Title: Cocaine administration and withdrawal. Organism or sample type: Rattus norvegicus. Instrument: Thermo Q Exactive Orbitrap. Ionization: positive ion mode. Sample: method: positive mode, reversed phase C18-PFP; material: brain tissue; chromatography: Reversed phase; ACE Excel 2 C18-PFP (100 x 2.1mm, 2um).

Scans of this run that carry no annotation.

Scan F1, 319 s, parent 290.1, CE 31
276.1  3% | 273.1  100% | 272.3  19% | 271.1  23% | 261.0  5% | 259.1  7% | 258.1  6% | 257.2  15% | 255.1  5% | 247.1  4% | 245.0  5% | 244.0  5% | 243.1  9% | 233.0  4% | 229.0  6% | 228.1  6% | 227.2  4% | 215.1  6%

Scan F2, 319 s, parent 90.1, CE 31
73.1  6% | 72.1  100% | 61.9  92% | 61.0  24% | 58.2  4%

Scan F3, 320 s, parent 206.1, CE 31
191.1  100% | 187.1  4% | 174.0  7%

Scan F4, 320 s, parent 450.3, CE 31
433.0  100% | 432.4  15% | 361.0  9% | 289.1  37% | 288.4  9% | 216.8  15% | 145.1  20% | 144.5  4%

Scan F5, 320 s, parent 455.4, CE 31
455.4  100% | 446.5  47% | 445.3  39% | 437.3  93% | 436.1  27% | 434.8  14% | 433.2  10% | 424.7  13% | 423.2  30% | 408.9  20% | 391.9  9% | 383.3  28% | 382.2  10% | 336.4  9% | 328.9  12% | 231.8  15% | 218.7  10% | 191.3  9%

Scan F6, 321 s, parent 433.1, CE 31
425.7  18% | 418.9  16% | 418.0  19% | 415.4  58% | 414.5  30% | 402.2  25% | 401.1  73% | 400.0  34% | 391.2  17% | 387.2  31% | 374.9  14% | 374.0  15% | 372.8  100% | 355.9  31% | 352.1  18% | 334.4  15% | 287.7  18% | 179.5  21%

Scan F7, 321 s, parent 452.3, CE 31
434.9  6% | 434.0  100% | 433.4  18% | 361.9  6% | 289.9  25% | 288.9  14% | 217.6  5% | 216.6  6% | 146.0  5% | 145.0  11%

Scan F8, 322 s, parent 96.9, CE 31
79.4  49% | 69.1  100% | 68.1  27% | 55.3  66%

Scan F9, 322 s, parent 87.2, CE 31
69.2  55% | 57.2  8% | 55.1  100%

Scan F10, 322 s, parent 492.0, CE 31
490.5  9% | 483.2  23% | 476.3  22% | 474.9  100% | 474.1  21% | 473.1  51% | 460.3  18% | 459.0  100% | 445.7  31% | 444.5  11% | 431.0  18% | 427.0  53% | 421.4  16% | 419.4  14% | 381.3  37% | 367.5  10% | 320.0  11% | 232.1  11%

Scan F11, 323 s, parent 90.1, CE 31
90.1  4% | 72.1  100% | 61.9  67% | 61.1  12% | 60.5  7% | 58.0  6%

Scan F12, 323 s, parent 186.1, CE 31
169.1  100% | 168.2  47% | 167.1  52% | 159.1  7% | 158.1  9% | 157.0  12% | 154.0  43% | 153.0  27% | 151.0  12% | 143.1  7% | 141.1  9% | 140.2  17% | 139.1  12% | 126.2  16% | 125.1  7% | 123.2  21% | 111.1  11% | 110.1  61%

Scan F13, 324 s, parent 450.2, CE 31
433.0  100% | 361.0  7% | 289.0  35% | 288.3  4% | 216.6  13% | 145.0  19%

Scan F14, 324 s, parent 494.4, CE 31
476.3  100% | 184.1  35%

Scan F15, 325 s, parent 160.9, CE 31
144.1  3% | 143.1  13% | 142.1  8% | 133.2  4% | 129.1  100% | 128.0  17% | 117.1  11% | 115.1  4% | 114.2  4% | 101.2  3%

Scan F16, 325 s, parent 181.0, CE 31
163.1  8% | 162.1  4% | 149.1  7% | 135.1  21% | 134.2  100% | 133.2  64% | 132.3  4%

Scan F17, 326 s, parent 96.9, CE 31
79.1  17% | 69.3  100% | 55.2  75%

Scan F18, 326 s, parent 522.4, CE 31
504.9  100% | 503.6  4% | 433.0  11% | 361.0  10% | 289.0  44% | 288.3  6% | 216.8  12%

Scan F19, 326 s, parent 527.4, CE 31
527.6  39% | 518.0  9% | 510.4  15% | 509.0  100% | 505.5  7% | 496.1  4% | 494.9  7% | 491.2  6% | 483.4  6% | 481.5  6% | 480.8  7% | 421.0  6% | 365.0  7% | 354.5  7% | 327.4  18% | 290.9  5% | 290.0  4% | 287.2  4%

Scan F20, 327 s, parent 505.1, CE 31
503.5  29% | 490.5  71% | 487.2  100% | 486.3  30% | 485.0  46% | 477.4  31% | 476.7  56% | 475.4  68% | 474.2  50% | 473.1  76% | 469.3  32% | 462.2  54% | 459.4  29% | 446.3  29% | 445.1  43% | 443.7  54% | 430.4  30% | 337.4  32%

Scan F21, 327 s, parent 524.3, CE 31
507.0  5% | 506.1  100% | 505.4  22% | 433.9  9% | 433.0  4% | 361.9  9% | 361.0  5% | 289.9  27% | 288.9  20% | 217.8  4% | 216.8  9%

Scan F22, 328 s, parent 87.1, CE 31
69.2  57% | 57.2  10% | 55.1  100%

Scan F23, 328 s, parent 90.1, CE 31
90.1  3% | 73.1  3% | 72.1  100% | 61.8  88% | 60.6  6% | 58.1  5%

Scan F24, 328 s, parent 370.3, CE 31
287.3  59% | 273.3  34% | 259.3  62% | 257.2  86% | 247.3  33% | 245.2  30% | 243.2  100% | 233.2  60% | 229.3  38% | 215.3  60% | 203.1  76% | 201.2  32% | 189.2  67% | 175.2  50% | 161.1  91% | 149.2  36% | 147.1  64% | 135.2  80%

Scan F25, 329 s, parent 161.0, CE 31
144.1  4% | 143.1  12% | 142.1  6% | 133.1  4% | 132.2  4% | 129.1  100% | 128.0  10% | 117.1  10% | 115.1  4% | 114.1  5%

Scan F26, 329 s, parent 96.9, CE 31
79.2  42% | 69.1  100% | 67.2  20% | 55.3  39%

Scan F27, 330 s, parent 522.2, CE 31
504.9  100% | 432.9  9% | 361.0  10% | 289.0  38% | 288.3  5% | 216.6  12% | 184.2  19%

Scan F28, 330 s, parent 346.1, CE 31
329.2  100% | 328.5  14% | 327.2  3% | 313.0  16% | 311.2  25% | 285.1  7%

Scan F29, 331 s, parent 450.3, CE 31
432.9  100% | 431.5  5% | 417.2  4% | 360.9  8% | 289.1  30% | 288.4  8% | 216.9  6% | 216.2  7% | 144.9  21%

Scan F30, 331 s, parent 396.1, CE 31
396.5  21% | 379.4  100% | 378.4  36% | 377.3  36% | 367.3  16% | 365.3  36% | 364.4  27% | 363.3  60% | 353.2  17% | 351.2  49% | 349.3  19% | 337.2  34% | 335.1  17% | 323.3  16% | 321.2  18% | 287.3  50% | 277.3  33% | 269.3  16%

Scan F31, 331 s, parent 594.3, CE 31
577.0  100% | 576.4  14% | 505.1  13% | 504.2  4% | 433.0  21% | 432.2  5% | 360.9  22% | 289.1  66% | 288.3  9% | 216.8  15%

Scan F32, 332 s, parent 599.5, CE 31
599.4  82% | 582.3  27% | 581.3  100% | 580.4  23% | 567.0  12% | 560.6  8% | 553.4  10% | 539.7  13% | 527.2  22% | 508.6  21% | 429.9  18% | 364.1  8% | 363.3  8% | 298.5  14% | 292.0  9% | 291.4  12% | 253.9  12% | 229.7  9%

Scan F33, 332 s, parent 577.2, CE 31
566.5  42% | 559.3  83% | 558.3  52% | 545.2  100% | 544.3  69% | 540.7  25% | 530.6  62% | 521.4  38% | 520.4  98% | 517.0  95% | 515.5  42% | 460.9  84% | 457.1  35% | 389.8  49% | 374.5  28% | 346.2  33% | 265.2  93% | 252.9  35%

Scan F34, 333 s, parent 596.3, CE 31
578.1  100% | 577.1  35% | 506.0  10% | 505.1  6% | 434.0  17% | 432.9  10% | 362.0  9% | 361.1  10% | 360.4  3% | 290.0  25% | 288.9  39% | 217.7  4% | 216.7  7%

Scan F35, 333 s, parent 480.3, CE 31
462.1  100% | 447.1  4% | 419.1  8% | 339.3  82%

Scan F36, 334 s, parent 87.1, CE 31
69.1  50% | 57.1  8% | 55.1  100%

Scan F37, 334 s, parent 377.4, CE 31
362.9  35% | 360.4  33% | 359.5  50% | 358.8  100% | 356.0  15% | 348.1  13% | 345.3  74% | 344.3  27% | 331.3  25% | 321.4  14% | 317.4  14% | 313.2  12% | 301.3  20% | 293.5  18% | 289.3  15% | 270.2  14% | 226.3  13% | 209.2  24%

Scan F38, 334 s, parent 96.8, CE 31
79.2  41% | 69.0  100% | 55.0  53%

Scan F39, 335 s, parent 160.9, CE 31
143.1  14% | 142.1  7% | 133.2  4% | 129.0  100% | 128.1  19% | 117.1  9% | 115.2  3%

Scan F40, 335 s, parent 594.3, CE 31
577.0  100% | 576.3  11% | 575.5  3% | 562.4  5% | 561.4  22% | 560.6  4% | 504.9  14% | 504.0  3% | 433.0  16% | 432.3  7% | 361.1  18% | 360.3  11% | 289.0  63% | 288.3  10% | 216.8  11%

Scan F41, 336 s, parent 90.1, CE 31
73.2  7% | 72.1  100% | 61.9  76% | 61.0  5% | 60.4  4% | 58.3  5%

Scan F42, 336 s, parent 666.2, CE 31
649.7  11% | 648.9  100% | 647.4  32% | 634.5  14% | 633.5  32% | 619.3  11% | 609.1  12% | 605.8  18% | 604.7  30% | 603.8  24% | 601.4  11% | 505.2  10% | 485.3  11% | 431.2  20% | 430.5  11% | 417.2  11% | 360.8  19% | 289.2  19%

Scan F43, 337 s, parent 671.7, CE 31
653.2  32% | 642.8  6% | 640.4  6% | 639.4  8% | 638.5  15% | 608.4  6% | 555.9  6% | 466.4  7% | 434.5  5% | 416.6  6% | 370.3  12% | 369.2  10% | 304.3  15% | 303.3  100% | 299.3  8% | 290.0  5% | 277.8  6% | 229.4  6%

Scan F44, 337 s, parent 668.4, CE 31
650.1  100% | 649.5  32% | 578.1  14% | 577.0  6% | 506.0  19% | 505.0  12% | 433.9  20% | 432.7  20% | 431.3  10% | 361.8  17% | 360.8  15% | 290.0  34% | 288.9  50% | 216.7  10%

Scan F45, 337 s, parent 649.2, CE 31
649.6  5% | 647.5  100% | 631.4  6% | 629.9  6% | 619.0  9% | 617.6  7% | 616.6  10% | 615.5  7% | 604.1  4% | 589.6  4% | 588.7  3% | 575.2  5% | 569.5  6% | 395.5  4% | 321.4  4%

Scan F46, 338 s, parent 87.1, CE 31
69.1  49% | 57.2  11% | 55.1  100%

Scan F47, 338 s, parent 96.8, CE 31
79.3  10% | 69.1  29% | 55.2  100%

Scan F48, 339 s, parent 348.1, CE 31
343.3  26% | 331.1  54% | 330.1  30% | 329.2  100% | 321.2  29% | 319.2  37% | 317.2  23% | 316.3  26% | 315.1  44% | 305.2  21% | 298.5  25% | 297.3  40% | 291.2  21% | 277.1  25% | 263.1  23% | 259.2  19% | 223.1  48% | 202.6  20%

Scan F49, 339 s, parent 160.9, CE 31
143.1  8% | 141.9  4% | 133.1  3% | 129.0  100% | 128.0  7% | 117.1  5%

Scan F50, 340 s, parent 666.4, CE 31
649.1  100% | 648.4  12% | 647.6  5% | 576.9  17% | 505.0  27% | 504.2  6% | 432.9  36% | 431.8  5% | 369.4  8% | 361.0  26% | 360.3  7% | 288.9  78% | 288.2  18% | 216.8  13% | 216.1  4%

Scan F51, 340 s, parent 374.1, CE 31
365.2  6% | 363.0  6% | 358.9  9% | 357.2  100% | 356.5  36% | 355.4  11% | 354.7  6% | 347.2  7% | 345.1  8% | 343.1  11% | 342.2  7% | 341.1  56% | 339.4  23% | 337.2  6% | 317.2  6% | 313.2  12% | 311.2  9% | 243.3  6%

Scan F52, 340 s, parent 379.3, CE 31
362.0  25% | 361.0  100% | 347.2  15% | 346.4  6% | 319.2  4% | 290.0  4% | 288.9  27% | 216.6  8% | 145.1  11%

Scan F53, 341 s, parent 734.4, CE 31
724.1  17% | 716.6  57% | 715.3  39% | 705.3  13% | 703.5  28% | 702.4  38% | 701.3  100% | 689.7  38% | 687.7  21% | 680.9  14% | 673.6  15% | 671.3  17% | 670.4  48% | 573.4  16% | 471.3  24% | 335.3  22% | 327.4  13% | 290.5  15%

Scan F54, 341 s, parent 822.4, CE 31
805.4  9% | 577.5  48% | 551.4  19% | 549.4  100% | 523.5  62%

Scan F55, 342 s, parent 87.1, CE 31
69.1  55% | 57.1  9% | 55.1  100%

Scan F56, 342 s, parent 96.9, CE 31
79.3  97% | 69.2  77% | 66.7  7% | 57.2  15% | 55.3  100%

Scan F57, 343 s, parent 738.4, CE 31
721.2  100% | 720.5  17% | 719.9  5% | 649.1  19% | 648.0  3% | 576.9  32% | 505.0  38% | 503.9  14% | 433.1  47% | 432.5  11% | 431.7  8% | 361.0  39% | 359.9  8% | 289.0  99% | 288.3  18% | 216.6  6%

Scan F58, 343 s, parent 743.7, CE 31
743.7  26% | 726.3  47% | 725.1  100% | 712.5  35% | 711.3  39% | 710.2  19% | 708.2  16% | 706.5  19% | 602.5  36% | 601.2  23% | 506.9  21% | 487.2  34% | 453.0  20% | 435.3  34% | 434.4  16% | 307.1  18% | 290.3  60% | 283.2  16%

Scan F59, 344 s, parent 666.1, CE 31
648.4  93% | 647.3  73% | 638.2  19% | 635.8  18% | 634.5  44% | 633.2  100% | 621.4  27% | 609.6  20% | 606.7  26% | 605.5  29% | 604.6  94% | 603.8  46% | 602.8  23% | 589.5  19% | 535.1  19% | 524.7  19% | 491.4  22% | 485.1  50%

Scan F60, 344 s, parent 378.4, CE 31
360.9  100% | 359.5  5% | 347.3  14% | 346.3  7% | 345.3  5% | 321.3  4% | 288.9  14% | 261.1  11% | 225.3  11% | 224.5  12% | 216.8  29% | 215.8  6% | 189.2  5% | 180.9  20% | 145.0  15%

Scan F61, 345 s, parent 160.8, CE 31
144.1  4% | 143.1  13% | 142.0  3% | 133.0  4% | 129.0  100% | 128.0  10% | 117.0  7%

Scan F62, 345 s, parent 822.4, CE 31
805.6  8% | 577.4  46% | 551.5  20% | 549.5  100% | 523.6  58%

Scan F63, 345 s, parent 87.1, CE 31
69.1  60% | 57.1  11% | 55.1  100%

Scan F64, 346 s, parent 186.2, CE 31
169.1  100% | 168.3  43% | 167.1  52% | 157.0  11% | 154.0  28% | 153.0  37% | 151.1  15% | 149.2  5% | 143.1  4% | 141.0  7% | 140.1  5% | 139.1  6% | 127.1  4% | 126.1  7% | 125.1  6% | 123.2  20% | 111.2  9% | 110.1  75%

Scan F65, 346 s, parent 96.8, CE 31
69.1  100% | 68.2  26% | 67.1  10% | 55.2  50% | 51.2  14%

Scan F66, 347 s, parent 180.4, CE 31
163.0  10% | 162.0  6% | 150.9  4% | 149.0  3% | 135.2  20% | 134.1  100% | 133.1  61% | 116.2  4%

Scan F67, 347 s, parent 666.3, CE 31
649.5  42% | 648.6  100% | 647.5  67% | 634.5  30% | 633.7  61% | 633.0  40% | 609.3  34% | 607.1  29% | 605.4  38% | 604.6  26% | 603.7  22% | 503.6  22% | 485.1  34% | 409.4  26% | 345.3  27% | 296.0  27% | 289.0  40% | 220.8  26%

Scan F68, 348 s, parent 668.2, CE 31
651.1  10% | 650.1  100% | 649.1  24% | 636.6  18% | 635.5  33% | 606.9  27% | 604.3  15% | 578.0  13% | 505.7  19% | 433.9  17% | 411.4  12% | 407.4  11% | 370.3  28% | 369.2  12% | 361.8  15% | 360.7  14% | 289.9  22% | 288.9  45%

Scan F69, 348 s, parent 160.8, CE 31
144.1  5% | 143.1  14% | 142.1  5% | 133.1  4% | 129.0  100% | 128.2  17% | 117.0  10% | 114.2  4%

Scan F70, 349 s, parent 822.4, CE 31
805.5  10% | 577.5  48% | 551.5  19% | 549.5  100% | 523.5  61%

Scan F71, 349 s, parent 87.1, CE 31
69.2  52% | 57.2  8% | 55.1  100%

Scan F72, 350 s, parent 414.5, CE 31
382.4  4% | 381.2  9% | 371.3  6% | 369.2  4% | 321.3  5% | 313.2  3% | 305.3  4% | 302.1  20% | 301.2  100% | 189.1  9% | 171.0  11%

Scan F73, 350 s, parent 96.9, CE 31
97.0  17% | 79.3  16% | 78.1  8% | 68.9  16% | 55.1  100%

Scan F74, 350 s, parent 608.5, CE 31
598.1  7% | 592.5  13% | 591.3  16% | 590.3  48% | 589.3  30% | 577.6  11% | 576.5  11% | 575.2  100% | 563.2  6% | 548.1  6% | 547.3  23% | 533.4  7% | 463.4  7% | 357.4  5% | 325.3  56% | 324.0  9% | 321.3  6% | 267.4  12%
